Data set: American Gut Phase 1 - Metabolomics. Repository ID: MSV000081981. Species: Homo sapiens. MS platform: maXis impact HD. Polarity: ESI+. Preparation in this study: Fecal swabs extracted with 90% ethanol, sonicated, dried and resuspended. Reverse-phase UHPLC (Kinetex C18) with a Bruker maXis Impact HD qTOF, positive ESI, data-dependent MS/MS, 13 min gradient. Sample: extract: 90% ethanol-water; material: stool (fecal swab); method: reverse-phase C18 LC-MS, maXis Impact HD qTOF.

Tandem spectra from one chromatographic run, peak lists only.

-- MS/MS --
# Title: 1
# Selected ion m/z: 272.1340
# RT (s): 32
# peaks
94.0629;0.10
115.0159;0.06
122.0944;0.07
123.0557;0.08
124.0770;0.10
141.1018;0.07
147.1088;0.09
166.0746;0.08
166.0909;0.09
169.1000;0.07
175.0279;0.07
189.0090;0.13
194.0972;0.07
207.0167;0.05
212.1016;1.00
213.1040;0.20
226.1285;0.09
229.1344;0.20
240.0957;0.08
256.1578;0.10
270.2763;0.05
272.1367;0.80

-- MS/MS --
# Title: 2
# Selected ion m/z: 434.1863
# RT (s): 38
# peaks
86.0969;0.08
120.0829;0.10
127.0837;0.11
129.1440;0.06
138.1181;0.06
143.0232;0.06
159.0629;0.06
169.0964;0.06
201.0701;0.08
207.0582;0.07
226.1246;0.08
230.0927;0.07
236.0953;0.06
241.1837;0.06
301.1726;0.09
323.1601;0.07
349.1659;0.06
374.1627;0.06
375.1526;0.06
392.1884;0.12
432.2402;0.07
434.1892;1.00

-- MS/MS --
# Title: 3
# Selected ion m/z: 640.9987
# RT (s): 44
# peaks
120.0810;0.43
192.9791;0.41
197.0850;0.43
245.0767;0.34
346.9181;0.38
348.8234;0.29
355.2173;0.28
448.8091;0.22
449.9828;0.34
479.9834;0.30
490.0738;0.29
512.4407;0.30
536.0243;0.22
539.3356;0.39
539.4855;0.47
546.9921;0.26
573.6890;0.32
583.9680;0.30
596.1837;0.22
602.0153;0.63
606.2585;0.29
641.0059;1.00

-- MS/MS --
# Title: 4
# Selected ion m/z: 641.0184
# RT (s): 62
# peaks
148.9680;0.26
328.9919;0.38
337.9907;0.19
342.8310;0.17
402.2898;0.38
404.8871;0.23
464.6746;0.19
480.7762;0.24
501.7729;0.31
514.8314;0.24
545.9899;0.20
562.0121;0.19
602.0169;1.00
602.1088;0.19
603.0217;0.17
617.9575;0.17
633.3278;0.17
637.9598;0.21

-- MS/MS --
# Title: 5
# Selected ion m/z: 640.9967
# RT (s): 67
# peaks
257.9280;0.54
281.0147;0.31
288.9348;0.39
325.8725;0.43
356.0788;0.39
414.2274;0.69
499.9640;0.37
517.9927;0.27
534.8119;0.34
534.9365;0.39
581.0842;0.31
591.5147;0.27
595.4614;0.25
598.9450;0.28
599.0230;0.39
599.3150;0.46
599.9518;0.31
602.0295;0.48
602.2529;0.33
640.9998;1.00

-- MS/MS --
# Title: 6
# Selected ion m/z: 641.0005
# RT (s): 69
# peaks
228.0408;0.37
228.8609;0.30
248.9681;0.28
305.9517;0.42
311.0562;0.34
331.8594;0.31
351.9641;0.58
443.9836;0.31
517.8610;0.37
517.9995;0.25
538.0164;0.25
542.0062;0.32
543.9197;0.30
558.9915;0.48
561.3444;0.32
572.8362;0.34
575.0803;0.68
600.3149;0.31
602.0271;1.00
602.9796;0.38
604.7167;0.32
619.9796;0.37

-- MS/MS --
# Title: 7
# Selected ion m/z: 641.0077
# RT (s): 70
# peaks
311.9449;0.30
328.1011;0.48
455.9882;0.32
477.4797;0.32
484.7578;0.32
522.8993;0.40
562.0396;0.32
573.8758;0.32
591.6929;0.63
595.3177;0.38
598.9590;0.33
602.0301;1.00
603.0341;0.62
622.0227;0.47
639.2864;0.32
640.9997;0.47

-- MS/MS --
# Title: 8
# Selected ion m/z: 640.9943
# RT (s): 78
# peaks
270.8348;0.20
290.9222;0.18
316.9982;0.28
322.9783;0.24
387.4590;0.24
398.1793;0.29
407.8238;0.21
432.0399;0.23
433.7766;0.24
465.0078;0.24
477.9796;0.22
483.1071;0.33
540.0123;0.47
562.0110;0.25
579.6939;0.32
589.7828;0.22
602.0237;1.00
614.9647;0.26
641.0019;0.53

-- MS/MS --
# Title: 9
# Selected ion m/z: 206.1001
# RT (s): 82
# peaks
93.0668;0.06
118.0672;0.21
130.0637;0.09
132.0775;0.10
144.0787;0.23
145.0848;0.04
146.0592;0.46
161.0181;0.08
170.0614;0.13
177.8967;0.09
188.0715;1.00
189.0449;0.10
189.0709;0.09

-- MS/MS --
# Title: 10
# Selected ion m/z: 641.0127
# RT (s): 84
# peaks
185.9434;0.19
232.9847;0.17
329.3365;0.16
351.9571;0.19
391.9792;0.17
395.9790;0.32
439.9785;0.14
476.5005;0.22
547.8209;0.17
560.9988;0.21
567.0212;0.21
602.0123;0.52
603.0187;0.15
615.0956;0.19
641.0031;1.00

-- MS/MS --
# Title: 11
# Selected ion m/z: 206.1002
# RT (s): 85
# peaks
87.0433;0.03
117.0563;0.03
118.0638;0.25
119.0661;0.03
131.0500;0.03
132.0791;0.07
143.0722;0.11
144.0790;0.09
146.0588;0.46
147.0636;0.08
149.1271;0.08
156.8778;0.03
159.0886;0.13
160.0726;0.05
170.0656;0.08
178.0127;0.03
188.0448;0.04
188.0698;1.00
189.0687;0.06
190.0760;0.03

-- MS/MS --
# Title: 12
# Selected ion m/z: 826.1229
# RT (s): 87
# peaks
144.0799;0.23
188.0689;0.33
205.0915;0.20
206.0922;0.09
267.9450;0.07
353.0842;0.08
397.7330;0.09
415.7267;0.09
415.9680;0.10
416.9580;0.07
477.2913;0.08
540.0214;0.09
549.8778;0.08
559.0146;0.08
622.0272;1.00
623.0245;0.22
625.9432;0.07
639.8145;0.07
643.9932;0.15
660.6898;0.09
660.8706;0.09
690.8285;0.07

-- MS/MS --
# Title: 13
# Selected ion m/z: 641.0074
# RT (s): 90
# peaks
115.0326;0.18
191.9159;0.21
193.9179;0.23
226.9293;0.22
263.1241;0.26
270.8764;0.21
286.9353;0.15
290.0119;0.21
302.9998;0.19
376.1259;0.17
393.9621;0.36
440.7794;0.15
454.0008;0.23
497.9325;0.22
500.2917;0.26
530.9836;0.31
570.9500;0.25
579.2216;0.40
602.0267;0.58
615.1776;0.21
623.0424;0.17
641.0085;1.00

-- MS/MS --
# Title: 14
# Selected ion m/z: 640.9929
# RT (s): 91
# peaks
222.1006;0.46
266.9348;0.44
288.1583;0.64
290.0071;0.72
291.9232;0.44
296.1196;0.59
347.9132;0.64
350.9507;0.56
402.1989;0.90
422.5157;0.54
436.9828;0.54
443.1753;0.85
459.1237;0.44
483.1086;0.54
502.8940;0.46
531.3326;0.49
549.1219;0.46
561.9258;0.80
582.0353;0.69
602.0043;0.80
602.0897;1.00

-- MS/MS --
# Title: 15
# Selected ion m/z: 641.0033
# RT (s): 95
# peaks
172.1636;0.40
217.1213;0.21
233.0761;0.22
285.9548;0.25
289.9746;0.36
291.2360;0.19
336.8302;0.19
377.2350;0.25
379.7434;0.25
430.9462;0.29
480.1385;0.30
507.0392;0.19
511.3918;0.19
515.9326;0.22
572.0435;0.33
581.6333;0.35
598.1266;0.24
602.0267;0.20
603.0261;0.22
621.5567;0.37
638.2205;0.22
641.0086;1.00

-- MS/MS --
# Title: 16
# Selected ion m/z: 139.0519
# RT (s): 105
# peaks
74.9741;0.06
79.0212;0.07
97.0274;0.08
97.9624;0.06
116.9636;0.07
122.0381;0.08
126.0421;0.28
135.0512;0.08
136.0412;0.08
137.0452;0.08
139.0508;1.00

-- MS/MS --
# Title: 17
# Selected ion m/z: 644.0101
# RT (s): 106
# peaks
188.0702;0.05
227.9513;0.04
231.0744;0.04
362.8480;0.05
404.4139;0.06
427.9467;0.05
433.9965;0.06
463.0320;0.05
477.9519;0.05
487.8499;0.04
517.4263;0.06
537.0194;0.06
537.9182;0.05
564.0371;0.04
601.9929;0.04
602.0373;0.04
616.0815;0.04
621.0222;0.06
637.9669;0.05
641.0023;0.14
642.0073;0.10
644.0087;1.00

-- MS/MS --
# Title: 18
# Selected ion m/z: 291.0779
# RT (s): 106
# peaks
115.0042;0.06
132.1005;0.13
151.0321;0.07
164.9451;0.07
165.0415;0.06
171.0154;0.09
177.0432;0.15
195.0535;0.21
205.0400;0.06
207.0483;0.07
220.0192;0.07
221.0694;0.08
226.0680;0.06
231.0798;0.13
232.0836;0.08
247.0694;0.08
255.0523;0.08
265.0977;0.16
266.1982;0.08
289.0917;1.00
289.2975;0.09
291.0737;0.38

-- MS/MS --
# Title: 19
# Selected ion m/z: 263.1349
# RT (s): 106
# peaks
86.0969;0.03
133.1031;0.03
261.1303;1.00
263.1347;0.24

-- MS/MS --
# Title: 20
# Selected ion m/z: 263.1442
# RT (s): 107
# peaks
261.1299;1.00

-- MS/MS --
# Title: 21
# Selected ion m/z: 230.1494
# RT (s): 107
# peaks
86.0953;0.18
116.0685;1.00
170.9662;0.06
206.0023;0.05

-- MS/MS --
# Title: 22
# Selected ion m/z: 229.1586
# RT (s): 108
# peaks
86.0972;0.63
97.9692;0.08
114.9778;0.12
116.0685;1.00
117.0683;0.09
118.0765;0.08
145.9260;0.04
152.1051;0.07
163.9385;0.09
181.9507;0.13
187.9078;0.06
204.9556;0.13
205.0352;0.09

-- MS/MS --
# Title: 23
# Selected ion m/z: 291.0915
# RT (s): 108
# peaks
77.0184;0.08
127.0241;0.10
159.0312;0.05
163.0249;0.08
191.9319;0.05
195.0508;0.08
203.0549;0.06
207.1180;0.08
221.0702;0.11
231.0565;0.07
233.8824;0.07
239.0784;0.05
247.0917;0.09
249.0762;0.11
260.9871;0.07
263.8879;0.06
265.0908;0.06
267.9307;0.08
288.9684;0.08
289.0876;1.00

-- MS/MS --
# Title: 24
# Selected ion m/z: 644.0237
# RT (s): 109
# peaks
227.9281;0.28
245.9420;0.65
265.9036;0.33
267.9448;0.31
297.0497;0.35
346.8532;0.44
400.9463;0.45
422.8158;0.28
426.0578;0.35
428.9352;0.31
455.9804;0.31
459.1383;0.28
507.5431;0.49
521.0979;0.35
561.3806;0.47
562.0093;0.32
602.0169;1.00
603.3955;0.35
609.2947;0.29
641.0216;0.67
641.5000;0.44
641.6476;0.41

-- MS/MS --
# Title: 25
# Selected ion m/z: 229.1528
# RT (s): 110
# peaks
86.0951;0.30
87.1001;0.04
97.9674;0.03
116.0702;0.92
117.0712;0.05
128.9491;0.03
176.0609;0.03
181.9525;0.03
187.9547;0.05
204.9663;0.13
229.1535;1.00

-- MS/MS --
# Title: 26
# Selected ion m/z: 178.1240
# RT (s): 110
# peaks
84.9557;0.07
91.0541;0.15
100.0767;0.10
118.9184;0.09
119.0479;0.22
148.0865;0.09
149.0096;0.08
150.0148;0.08
172.9161;0.08
178.1213;1.00

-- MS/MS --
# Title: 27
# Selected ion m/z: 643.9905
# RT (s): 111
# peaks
239.9541;0.34
248.9796;0.32
288.9283;0.38
301.0605;0.42
329.9456;0.47
365.8729;0.34
383.0216;0.29
441.6991;0.32
454.6618;0.30
456.0174;0.44
469.1744;0.30
481.0611;0.34
501.9872;0.41
511.3695;0.34
538.9155;0.48
542.9302;0.33
567.8578;0.38
602.0349;0.63
623.0338;0.69
623.8185;0.37
641.0011;1.00
641.1115;0.30

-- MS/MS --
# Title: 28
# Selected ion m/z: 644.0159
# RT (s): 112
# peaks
157.1003;0.09
210.0906;0.07
357.0596;0.07
360.0024;0.09
383.9283;0.07
392.9789;0.07
404.0003;0.07
428.0200;0.07
437.9939;0.12
456.9644;0.08
461.0122;0.08
479.9842;0.07
518.0023;0.07
541.9991;0.07
544.9398;0.07
553.7614;0.12
583.0022;0.10
588.7850;0.07
594.9150;0.07
602.0308;0.13
603.0342;0.09
644.0106;1.00

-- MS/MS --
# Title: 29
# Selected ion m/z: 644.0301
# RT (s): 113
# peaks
140.0667;0.18
171.0722;0.22
172.9963;0.22
249.9959;0.25
308.0114;0.30
350.0363;0.20
373.9647;0.34
375.1895;0.28
420.3795;0.25
500.0055;0.20
523.1446;0.26
540.0155;0.20
550.9883;0.19
552.0015;0.19
554.4771;0.21
558.0051;0.20
558.4334;0.26
561.9982;0.22
602.0250;0.29
627.1010;0.20
641.0134;1.00
641.1608;0.30

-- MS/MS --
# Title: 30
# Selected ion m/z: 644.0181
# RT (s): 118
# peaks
126.0618;0.11
175.1412;0.08
214.0991;0.06
225.9493;0.07
227.9382;0.09
312.9275;0.09
316.9996;0.09
389.3963;0.12
397.1641;0.06
413.1257;0.06
415.1686;0.06
471.5116;0.12
511.9373;0.10
534.7112;0.07
562.0087;0.07
581.0843;0.07
602.0233;0.17
639.9712;0.06
640.9494;0.09
640.9982;0.35
642.0128;0.06
644.0151;1.00

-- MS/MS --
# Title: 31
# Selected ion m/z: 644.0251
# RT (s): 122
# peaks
204.0930;0.11
207.0683;0.05
235.9877;0.06
236.0782;0.05
248.0037;0.05
270.1387;0.06
327.0683;0.08
331.9424;0.06
351.0973;0.11
376.0389;0.06
380.0485;0.07
404.0666;0.09
431.7650;0.09
483.4059;0.10
513.2147;0.06
556.4417;0.06
565.2482;0.08
580.4897;0.06
602.0195;0.06
641.0021;0.12
641.3119;0.12
644.0173;1.00

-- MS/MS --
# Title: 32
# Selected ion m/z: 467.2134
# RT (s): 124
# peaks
131.0885;0.09
169.1304;0.09
181.0622;0.09
200.9652;0.08
239.0880;0.09
275.9497;0.08
305.1529;0.17
306.9878;0.09
317.0318;0.08
329.2362;0.09
341.9926;0.08
361.9760;0.07
365.0376;0.07
382.0054;0.08
388.2118;0.10
392.2654;0.10
395.0989;0.09
411.0597;0.07
414.2482;0.09
416.9416;0.08
465.1436;0.41
467.2073;1.00

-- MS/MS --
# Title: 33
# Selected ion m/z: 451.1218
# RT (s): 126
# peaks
130.0650;0.09
151.0214;0.10
168.0659;0.12
207.0621;0.10
217.1097;0.10
239.0581;0.09
241.9633;0.13
267.0592;0.09
275.0180;0.11
291.0973;0.09
307.1400;0.08
311.0164;0.12
320.1385;0.08
331.1811;0.13
346.0257;0.11
369.2150;0.15
371.1049;0.10
400.0581;0.11
420.3203;0.09
433.1819;0.11
449.1410;0.09
451.1228;1.00

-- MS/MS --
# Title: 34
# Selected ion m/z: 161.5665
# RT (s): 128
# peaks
100.9914;0.19
104.0211;0.13
112.0873;0.13
118.9999;0.31
124.9837;0.10
126.0425;0.50
127.0451;0.08
131.0689;0.11
135.0498;0.18
139.0507;1.00
145.0070;0.11
148.0559;0.65
152.0640;0.18

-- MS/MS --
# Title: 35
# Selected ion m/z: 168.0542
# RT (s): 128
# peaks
84.9605;0.11
100.9885;0.02
102.9704;0.01
104.0299;0.03
108.8965;0.03
124.0009;0.03
125.9852;0.02
126.0434;0.12
132.9804;0.03
133.0360;0.03
135.0525;0.02
138.9044;0.02
139.0503;0.25
139.0843;0.01
145.0162;0.02
146.0411;0.06
148.0565;0.15
149.0101;0.02
155.0494;0.08
158.9962;0.01
164.0442;0.02
168.0546;1.00

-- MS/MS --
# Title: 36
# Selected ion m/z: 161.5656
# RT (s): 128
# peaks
88.0334;0.10
100.0265;0.12
107.0665;0.08
108.8610;0.18
113.0276;0.12
117.0395;0.10
119.0015;0.16
126.0427;0.91
127.8411;0.09
128.0405;0.12
135.0444;0.11
137.0130;0.18
139.0512;1.00
139.0950;0.05
145.0157;0.10
147.0235;0.10
148.0567;0.58

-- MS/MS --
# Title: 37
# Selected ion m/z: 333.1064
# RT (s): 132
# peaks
127.0838;0.34
141.8481;0.42
142.0439;0.33
152.0761;0.47
154.0862;0.27
161.9544;0.40
178.1239;0.41
187.1190;0.27
201.1201;0.32
209.0114;0.33
215.0903;0.27
215.9797;0.35
231.0474;0.29
237.9872;0.29
245.1223;0.28
251.0793;0.27
254.0921;0.28
275.1116;1.00
280.9781;0.27
315.1441;0.41
316.1335;0.66
325.1562;0.33

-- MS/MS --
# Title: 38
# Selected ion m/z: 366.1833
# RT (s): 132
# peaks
120.0779;0.13
139.0188;0.08
162.0953;0.07
171.1460;0.07
191.0435;0.08
210.1344;0.06
215.1408;0.06
219.1456;0.11
224.1225;0.06
231.0593;0.09
249.0234;0.06
259.0820;0.06
303.1219;0.07
321.1222;0.10
347.1698;1.00
348.1761;0.14
349.0965;0.10
349.1497;0.06
349.1790;0.06
352.9338;0.06
364.1603;0.15
366.1791;0.34

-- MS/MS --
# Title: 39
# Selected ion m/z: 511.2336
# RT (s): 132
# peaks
87.0391;0.08
126.0592;0.07
133.0897;0.07
191.1061;0.06
227.1288;0.07
255.0580;0.06
285.1302;0.08
319.1419;0.06
329.0315;0.09
335.1018;0.06
347.8688;0.06
349.1885;0.07
350.1935;0.14
363.0652;0.08
370.0015;0.07
381.0671;0.09
385.0272;0.06
446.9677;0.06
457.1958;0.09
508.2461;0.06
509.1631;0.14
511.2357;1.00

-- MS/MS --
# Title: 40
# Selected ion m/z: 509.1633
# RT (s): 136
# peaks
89.0604;0.04
133.0833;0.04
143.0220;0.06
169.0171;0.04
177.1121;0.08
178.9816;0.05
189.0234;0.06
213.1258;0.06
226.9435;0.05
239.0783;0.06
243.1211;0.09
281.1350;0.04
327.2010;0.10
328.2002;0.10
349.1813;0.10
395.0660;0.04
399.4477;0.06
432.2239;0.05
471.2895;0.05
490.2335;0.05
507.1360;0.05
509.1635;1.00

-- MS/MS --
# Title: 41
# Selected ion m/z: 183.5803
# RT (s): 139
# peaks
79.0543;0.03
100.9883;0.03
105.0332;0.03
113.9666;0.06
116.0375;0.08
119.0038;0.05
126.0413;0.13
126.9622;0.04
127.0484;0.04
137.0087;0.03
139.0532;0.19
142.9994;0.03
145.0191;0.07
148.0558;0.16
152.0610;0.07
159.9649;0.04
161.0121;0.03
161.0653;1.00
162.0671;0.04
162.9989;0.04
163.0275;0.20
181.0408;0.08

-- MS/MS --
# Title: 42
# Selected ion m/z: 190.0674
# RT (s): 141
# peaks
104.0276;0.03
114.9705;0.03
125.0381;0.01
126.0435;0.09
127.9900;0.02
136.8801;0.01
139.0539;0.11
148.0566;0.05
152.9034;0.02
155.0459;0.03
161.0371;0.03
161.0654;0.24
163.0356;0.03
166.9800;0.02
167.9771;0.02
168.0533;0.11
169.0450;0.06
190.0674;1.00

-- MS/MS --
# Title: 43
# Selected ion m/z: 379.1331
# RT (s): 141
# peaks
145.0172;0.02
159.0277;0.02
251.0779;0.02
261.1328;0.03
277.0977;0.04
291.1082;0.03
319.1363;0.18
320.1396;0.03
321.1290;0.02
377.1402;1.00
379.1337;0.44

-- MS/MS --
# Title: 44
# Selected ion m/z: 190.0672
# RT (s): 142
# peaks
116.9670;0.04
117.0343;0.07
119.0006;0.06
126.0451;0.11
139.0511;0.05
148.0568;0.08
161.0655;0.25
162.0417;0.08
190.0658;1.00

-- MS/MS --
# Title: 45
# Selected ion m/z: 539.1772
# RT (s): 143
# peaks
109.1009;0.02
112.0547;0.02
147.1164;0.02
175.0308;0.02
230.1432;0.03
239.0852;0.02
264.0979;0.04
327.1435;0.02
370.7592;0.03
375.1958;0.02
390.1201;0.02
410.1569;0.02
413.2701;0.03
439.2623;0.03
442.1731;0.02
463.1056;0.02
491.9179;0.03
492.6607;0.02
504.8060;0.02
537.0708;0.02
537.2150;0.05
539.1734;1.00

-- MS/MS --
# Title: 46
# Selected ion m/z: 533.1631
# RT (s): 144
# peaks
174.0848;0.03
223.0478;0.04
230.0808;0.04
233.0782;0.04
234.0749;0.03
251.0815;0.03
299.9283;0.04
302.0718;0.03
350.0110;0.04
356.1622;0.04
371.2278;0.06
375.2099;0.03
389.1147;0.03
406.7494;0.04
433.3812;0.04
436.6921;0.04
437.2354;1.00
438.2383;0.28
439.2396;0.03
467.2427;0.03
517.2057;0.03
531.2081;0.07

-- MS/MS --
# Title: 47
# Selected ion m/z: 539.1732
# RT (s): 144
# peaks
118.0873;0.01
131.0759;0.02
193.0402;0.03
217.1620;0.02
221.0762;0.02
293.1089;0.02
309.2029;0.02
329.1604;0.02
377.1436;0.05
378.1133;0.02
378.1606;0.02
393.2694;0.01
419.2271;0.11
421.2297;0.02
437.2472;0.02
438.2478;0.02
440.2422;0.02
460.3318;0.02
502.2903;0.01
534.2373;0.02
536.2629;0.02
539.1754;1.00

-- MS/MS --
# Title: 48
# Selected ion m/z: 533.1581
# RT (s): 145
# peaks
145.0216;0.03
207.0512;0.03
229.1552;0.03
255.0797;0.03
263.0753;0.04
277.0990;0.05
305.1492;0.03
309.1047;0.03
321.1271;0.04
387.0040;0.03
407.1748;0.03
437.1272;0.04
437.2339;1.00
438.2383;0.21
439.2413;0.07
451.2173;0.07
452.2087;0.03
453.1905;0.07
496.1075;0.03
512.4208;0.05
531.2083;0.06
533.1630;0.18

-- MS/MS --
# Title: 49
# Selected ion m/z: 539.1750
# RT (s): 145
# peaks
108.9954;0.02
146.0522;0.02
151.0626;0.02
225.0449;0.02
250.0437;0.02
267.1110;0.02
269.0218;0.02
276.1539;0.02
297.1605;0.02
359.1298;0.02
375.1900;0.02
395.7779;0.02
419.2263;0.10
423.2423;0.02
437.2280;0.06
439.2298;0.04
507.5016;0.02
521.2192;0.02
523.2450;0.03
525.4697;0.02
537.1566;0.02
539.1745;1.00

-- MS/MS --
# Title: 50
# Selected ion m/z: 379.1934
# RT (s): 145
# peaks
89.0594;0.09
120.0807;0.10
131.0693;0.08
170.0973;0.07
174.0072;0.08
191.9749;0.06
211.0638;0.09
225.0642;0.08
263.1361;0.10
289.1043;0.13
318.1388;0.07
320.1066;0.09
321.0237;0.08
343.1245;0.08
347.1611;0.13
356.9927;0.10
359.1763;0.07
363.1204;0.07
376.2479;0.09
377.1403;0.12
377.1822;0.14
379.1969;1.00

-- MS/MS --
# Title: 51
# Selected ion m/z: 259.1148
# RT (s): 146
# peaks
153.0635;0.05
159.0895;0.06
168.0853;0.04
170.0783;0.07
186.1203;0.06
202.1078;0.06
208.1440;0.07
219.0902;0.05
231.0860;0.18
255.9891;0.07
259.1153;1.00

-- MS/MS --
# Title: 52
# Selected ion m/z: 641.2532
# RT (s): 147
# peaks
89.0592;0.21
133.0853;0.17
134.0900;0.02
156.0112;0.12
177.1113;0.12
221.1392;0.02
265.1664;0.02
271.0328;0.12
327.1959;0.02
353.2176;0.02
371.2267;1.00
372.2317;0.17
373.2300;0.02

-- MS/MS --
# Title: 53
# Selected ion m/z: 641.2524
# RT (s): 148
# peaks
89.0592;0.16
133.0855;0.23
156.0103;0.12
177.1120;0.08
221.1392;0.03
271.0320;0.12
371.2268;1.00
372.2304;0.18

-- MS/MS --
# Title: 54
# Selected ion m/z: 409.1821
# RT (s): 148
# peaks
349.1814;0.11
407.1878;1.00
409.1816;0.45

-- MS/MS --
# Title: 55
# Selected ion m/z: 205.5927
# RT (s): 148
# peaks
97.1364;0.06
126.0463;0.11
135.0441;0.03
139.0514;0.24
140.0547;0.08
145.0166;0.14
148.0558;0.12
149.0589;0.04
149.1303;0.03
160.0571;0.03
161.0645;0.89
162.0629;0.03
163.0269;0.37
163.0578;0.05
171.9846;0.04
174.0717;0.09
181.0310;0.05
182.0092;0.05
183.0781;1.00
184.0826;0.04
189.0426;0.09
200.8812;0.09

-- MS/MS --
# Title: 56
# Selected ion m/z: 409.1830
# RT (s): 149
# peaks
349.1826;0.13
350.1870;0.02
407.1886;1.00
409.1862;0.11

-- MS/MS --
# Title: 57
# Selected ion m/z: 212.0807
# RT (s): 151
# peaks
117.1069;0.05
120.0282;0.04
135.0637;0.05
137.0244;0.02
139.0507;0.13
147.9492;0.02
148.0562;0.05
151.9857;0.04
153.0983;0.03
155.0461;0.04
161.0648;0.31
163.0237;0.03
165.0912;0.03
166.1184;0.04
168.9966;0.03
177.0588;0.04
181.0391;0.03
183.0775;0.49
184.0787;0.05
189.0430;0.05
190.0693;0.04
212.0787;1.00

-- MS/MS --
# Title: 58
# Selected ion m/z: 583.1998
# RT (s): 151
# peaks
87.0455;0.03
179.0465;0.04
203.9540;0.03
215.0811;0.03
233.0019;0.03
257.1116;0.03
259.0943;0.03
290.0161;0.04
292.1039;0.03
330.6757;0.03
377.1324;0.03
463.2486;0.19
464.2495;0.04
480.5638;0.03
481.2656;0.08
483.2681;0.04
530.8895;0.03
563.2230;0.04
564.2194;0.03
567.2778;0.06
581.1976;0.03
583.2028;1.00

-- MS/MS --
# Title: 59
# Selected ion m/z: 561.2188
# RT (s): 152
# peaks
133.0702;0.05
145.1015;0.04
225.0540;0.05
241.0864;0.04
271.0399;0.07
280.1680;0.05
293.0083;0.10
332.1434;0.07
338.0418;0.04
343.1600;0.06
365.0835;0.05
447.0625;0.08
460.2876;0.05
462.0929;0.05
463.2395;0.05
476.7620;0.04
480.1699;0.04
481.2620;1.00
482.2571;0.27
486.1545;0.05
499.1792;0.04
518.0794;0.05

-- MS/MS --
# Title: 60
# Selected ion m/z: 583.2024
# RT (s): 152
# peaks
81.0346;0.05
87.0441;0.06
129.0689;0.06
156.0562;0.05
246.9233;0.05
283.1103;0.05
392.1957;0.06
463.2581;0.12
464.2501;0.07
468.3090;0.06
475.3416;0.06
475.9982;0.12
483.2948;0.06
497.2298;0.05
503.1638;0.08
511.0862;0.06
535.0484;0.06
540.6115;0.07
568.6241;0.05
581.2604;0.09
581.2969;0.07
583.2009;1.00
